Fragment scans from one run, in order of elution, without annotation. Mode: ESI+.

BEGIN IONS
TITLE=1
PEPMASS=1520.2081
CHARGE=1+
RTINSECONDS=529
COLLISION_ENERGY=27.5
125.000 4
184.074 100
END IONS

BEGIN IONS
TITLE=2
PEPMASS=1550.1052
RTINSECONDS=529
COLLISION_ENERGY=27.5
146.982 4
184.074 100
185.077 8
186.079 4
621.489 9
745.474 3
1336.458 4
END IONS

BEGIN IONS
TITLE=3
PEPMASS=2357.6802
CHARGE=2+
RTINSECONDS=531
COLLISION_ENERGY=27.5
507.675 4
597.484 3
599.507 7
621.488 68
622.489 23
721.480 3
745.480 67
746.489 17
780.554 8
782.572 28
783.576 7
784.578 4
796.588 6
804.553 100
805.557 32
806.570 5
830.570 5
1586.111 8
1587.112 6
2630.077 3
3239.269 3
END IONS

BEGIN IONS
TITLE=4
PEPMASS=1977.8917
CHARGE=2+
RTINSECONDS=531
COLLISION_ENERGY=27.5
313.275 4
599.504 7
621.487 100
622.491 28
745.480 64
746.485 16
796.596 3
804.554 91
805.557 29
806.561 3
1586.106 5
1587.121 3
END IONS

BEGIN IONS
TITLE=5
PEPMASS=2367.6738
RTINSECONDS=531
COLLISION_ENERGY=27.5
184.074 73
185.077 5
198.090 11
313.275 5
478.332 7
489.243 5
514.166 3
526.331 6
527.334 5
599.505 9
621.486 100
622.493 8
745.481 54
746.489 5
782.577 6
804.553 49
805.561 7
2355.751 5
END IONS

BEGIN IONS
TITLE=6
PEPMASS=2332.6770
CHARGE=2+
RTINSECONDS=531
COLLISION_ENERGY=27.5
320.666 13
401.167 12
621.488 82
657.615 15
695.468 16
745.479 49
754.541 15
782.571 55
783.568 27
784.574 16
804.555 100
805.563 39
808.582 20
809.573 14
914.241 16
2151.064 18
2304.656 18
3334.758 19
END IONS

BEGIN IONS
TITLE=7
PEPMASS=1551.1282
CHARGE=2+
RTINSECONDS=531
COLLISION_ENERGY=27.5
315.258 32
341.263 32
507.703 54
621.489 100
622.489 77
745.476 82
804.569 83
805.565 55
808.592 92
809.596 70
839.419 42
1040.154 63
1244.792 46
1434.901 55
3017.881 52
END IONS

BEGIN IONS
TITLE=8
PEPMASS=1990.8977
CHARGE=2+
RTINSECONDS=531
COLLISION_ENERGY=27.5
599.507 6
600.503 3
621.487 100
622.489 27
647.500 21
648.504 6
745.482 61
746.487 19
771.488 11
772.499 4
796.589 5
804.554 73
805.557 26
806.570 4
830.568 22
831.576 4
END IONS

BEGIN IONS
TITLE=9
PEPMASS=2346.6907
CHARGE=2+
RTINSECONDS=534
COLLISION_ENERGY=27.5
524.231 4
621.488 25
622.495 8
623.497 4
647.508 4
721.479 3
745.481 16
746.482 9
782.571 100
783.577 24
796.592 8
804.555 24
805.559 16
806.571 5
930.705 4
1087.247 4
1564.133 17
1565.120 7
2597.040 4
3411.597 6
END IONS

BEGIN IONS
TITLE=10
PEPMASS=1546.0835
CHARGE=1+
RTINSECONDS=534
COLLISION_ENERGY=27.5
124.999 4
146.982 4
184.074 100
185.077 5
621.488 13
622.490 9
745.487 5
END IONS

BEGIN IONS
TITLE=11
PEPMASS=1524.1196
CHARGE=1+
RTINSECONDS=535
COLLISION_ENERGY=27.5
125.000 3
184.074 100
782.570 3
END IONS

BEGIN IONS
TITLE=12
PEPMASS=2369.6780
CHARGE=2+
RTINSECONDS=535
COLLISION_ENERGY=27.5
489.241 3
599.504 6
600.512 3
621.487 96
622.491 41
623.495 6
647.506 6
745.480 66
746.485 24
747.492 4
771.493 3
780.564 3
782.574 6
796.589 3
804.553 100
805.556 45
806.560 9
830.572 7
1586.110 5
1587.104 6
END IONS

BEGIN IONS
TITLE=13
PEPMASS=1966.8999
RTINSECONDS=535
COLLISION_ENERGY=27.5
146.982 13
184.074 100
198.090 7
599.506 3
621.487 56
622.490 20
647.505 4
745.479 21
746.479 7
782.572 7
804.555 21
805.556 9
END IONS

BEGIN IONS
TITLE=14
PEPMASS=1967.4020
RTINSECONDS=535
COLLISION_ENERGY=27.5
146.982 9
184.074 100
198.090 7
599.507 3
621.487 40
622.492 20
623.493 4
647.501 3
745.479 18
746.482 7
782.570 6
804.552 15
805.558 9
END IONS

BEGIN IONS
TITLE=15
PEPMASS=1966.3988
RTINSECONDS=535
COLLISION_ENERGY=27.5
146.982 18
184.074 100
198.090 12
313.276 5
597.492 4
599.507 7
621.487 84
622.491 24
623.503 4
647.509 10
648.516 4
714.430 4
745.481 34
746.477 14
782.575 6
804.554 29
805.568 6
END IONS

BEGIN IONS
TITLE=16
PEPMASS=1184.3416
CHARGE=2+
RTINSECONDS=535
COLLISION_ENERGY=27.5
176.335 10
178.288 10
184.074 100
196.088 10
259.631 13
283.153 12
305.543 12
408.858 13
621.486 51
622.498 36
730.247 17
745.480 40
804.560 23
1233.206 18
1385.987 17
1491.823 17
1627.031 21
END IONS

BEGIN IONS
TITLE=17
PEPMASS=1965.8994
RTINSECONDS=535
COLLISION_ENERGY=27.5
146.982 24
184.074 85
198.089 11
201.555 4
232.935 4
247.886 5
298.269 5
337.134 5
358.186 5
363.800 5
478.454 6
536.872 6
597.486 8
599.508 9
621.489 100
622.485 26
645.782 6
647.506 15
745.481 44
746.494 11
804.548 40
805.562 12
848.126 7
END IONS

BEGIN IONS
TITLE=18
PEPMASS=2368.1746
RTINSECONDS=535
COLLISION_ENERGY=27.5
184.074 74
185.076 4
198.089 13
228.488 3
412.757 5
478.328 4
621.487 100
622.491 14
647.503 7
663.818 4
745.482 40
746.489 8
782.582 5
804.550 46
805.559 5
1116.595 5
END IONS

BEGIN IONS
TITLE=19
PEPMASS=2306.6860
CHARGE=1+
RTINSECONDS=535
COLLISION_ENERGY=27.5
184.074 100
401.105 3
507.027 3
545.128 3
621.490 3
782.573 8
860.800 4
989.644 4
994.353 4
1134.983 3
END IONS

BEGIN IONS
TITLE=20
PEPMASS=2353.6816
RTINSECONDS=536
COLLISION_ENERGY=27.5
184.074 100
185.077 4
198.089 6
234.330 3
301.969 3
375.343 3
621.491 14
622.495 6
647.507 8
745.481 6
771.490 4
782.577 6
804.555 10
805.566 4
2278.156 6
END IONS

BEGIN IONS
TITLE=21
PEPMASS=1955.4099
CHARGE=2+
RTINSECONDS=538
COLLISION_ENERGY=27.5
312.053 4
313.275 6
425.339 5
571.469 5
575.509 10
576.507 6
597.489 81
598.488 26
599.502 9
621.488 85
622.491 33
647.504 31
648.508 17
721.479 50
722.485 21
723.486 6
745.480 56
746.476 28
747.486 10
758.574 8
767.200 5
771.496 19
772.493 13
780.554 100
780.691 7
781.556 42
782.567 28
783.573 9
804.552 66
805.557 34
806.562 6
830.570 32
831.574 13
1093.766 6
1288.370 7
1988.028 7
END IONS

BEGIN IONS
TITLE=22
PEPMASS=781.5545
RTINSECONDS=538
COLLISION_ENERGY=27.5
86.097 19
91.949 3
146.982 47
184.074 100
576.508 10
597.487 3
598.491 22
722.484 5
END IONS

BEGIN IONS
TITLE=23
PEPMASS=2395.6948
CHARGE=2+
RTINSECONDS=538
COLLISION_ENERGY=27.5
385.956 6
474.809 8
499.774 6
507.686 8
533.551 7
597.488 26
599.504 9
604.893 7
621.488 90
622.492 24
647.503 83
648.510 22
721.479 12
745.479 59
746.486 25
769.805 7
771.491 51
772.499 15
780.557 27
781.558 9
782.583 7
804.553 84
805.562 33
830.571 100
831.572 33
1302.888 9
1594.389 8
1699.389 9
2006.447 9
2128.060 9
2190.178 11
3259.772 12
3753.093 10
END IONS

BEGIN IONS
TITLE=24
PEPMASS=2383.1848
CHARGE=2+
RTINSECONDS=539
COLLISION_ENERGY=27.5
431.385 7
575.506 9
597.486 32
598.491 11
599.504 11
621.487 97
622.493 25
647.502 80
648.508 21
721.478 40
745.481 64
746.485 15
771.497 62
772.496 13
780.556 73
781.560 20
782.568 11
804.553 100
805.561 38
806.584 9
830.569 92
831.579 28
981.310 8
1311.372 8
END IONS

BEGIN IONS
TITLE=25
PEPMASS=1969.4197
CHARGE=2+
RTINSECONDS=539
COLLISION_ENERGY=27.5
478.334 11
575.506 12
597.487 67
598.489 41
599.500 8
621.486 58
622.491 31
623.494 11
647.503 72
648.506 59
649.515 9
721.480 67
722.482 36
723.493 13
745.480 37
746.485 21
758.572 31
759.582 12
771.493 66
772.496 29
773.512 12
780.555 100
781.558 78
782.567 74
783.573 21
804.558 55
805.555 33
806.560 12
808.589 41
809.592 10
830.573 67
831.573 49
832.578 10
1298.808 10
1540.192 9
1590.148 18
END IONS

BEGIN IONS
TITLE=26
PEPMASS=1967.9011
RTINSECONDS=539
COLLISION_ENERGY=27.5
146.982 45
184.074 100
185.076 5
198.089 17
507.635 4
536.912 3
545.268 3
548.965 3
575.505 16
576.509 8
597.486 52
598.490 25
599.503 9
621.487 62
622.490 26
623.495 10
647.503 52
648.507 17
708.117 3
721.480 35
722.483 13
723.481 4
745.482 26
746.478 9
747.483 4
771.496 17
772.494 6
780.551 36
781.561 19
804.551 23
805.560 11
806.557 6
830.569 20
831.570 10
1598.706 5
1835.806 4
END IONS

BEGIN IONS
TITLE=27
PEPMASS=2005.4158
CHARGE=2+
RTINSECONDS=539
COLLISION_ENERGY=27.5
320.410 8
371.030 9
597.489 19
621.491 39
622.490 18
647.504 100
648.507 29
745.480 27
771.497 45
772.500 24
780.554 28
781.548 12
804.556 39
805.552 16
830.570 63
831.578 39
2155.351 13
END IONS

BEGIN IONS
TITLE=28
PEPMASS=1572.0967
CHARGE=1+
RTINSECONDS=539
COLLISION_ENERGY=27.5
146.982 6
184.074 100
185.077 8
186.078 8
461.391 4
490.124 3
647.505 8
END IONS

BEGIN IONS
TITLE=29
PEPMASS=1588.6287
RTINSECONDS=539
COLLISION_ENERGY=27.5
146.982 56
184.074 100
198.089 10
339.291 4
465.237 3
575.505 14
597.487 65
597.578 3
598.491 6
621.490 11
622.492 6
625.524 8
647.503 94
648.506 14
721.481 30
771.498 22
772.495 5
780.554 22
804.554 4
830.573 20
831.574 6
894.308 4
990.077 4
END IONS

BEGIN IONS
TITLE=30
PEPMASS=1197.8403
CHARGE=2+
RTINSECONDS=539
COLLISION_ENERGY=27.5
179.488 39
327.310 54
438.398 58
577.181 63
621.496 97
624.413 62
746.503 77
2124.840 100
END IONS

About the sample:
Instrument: Thermo Q Exactive Orbitrap
Study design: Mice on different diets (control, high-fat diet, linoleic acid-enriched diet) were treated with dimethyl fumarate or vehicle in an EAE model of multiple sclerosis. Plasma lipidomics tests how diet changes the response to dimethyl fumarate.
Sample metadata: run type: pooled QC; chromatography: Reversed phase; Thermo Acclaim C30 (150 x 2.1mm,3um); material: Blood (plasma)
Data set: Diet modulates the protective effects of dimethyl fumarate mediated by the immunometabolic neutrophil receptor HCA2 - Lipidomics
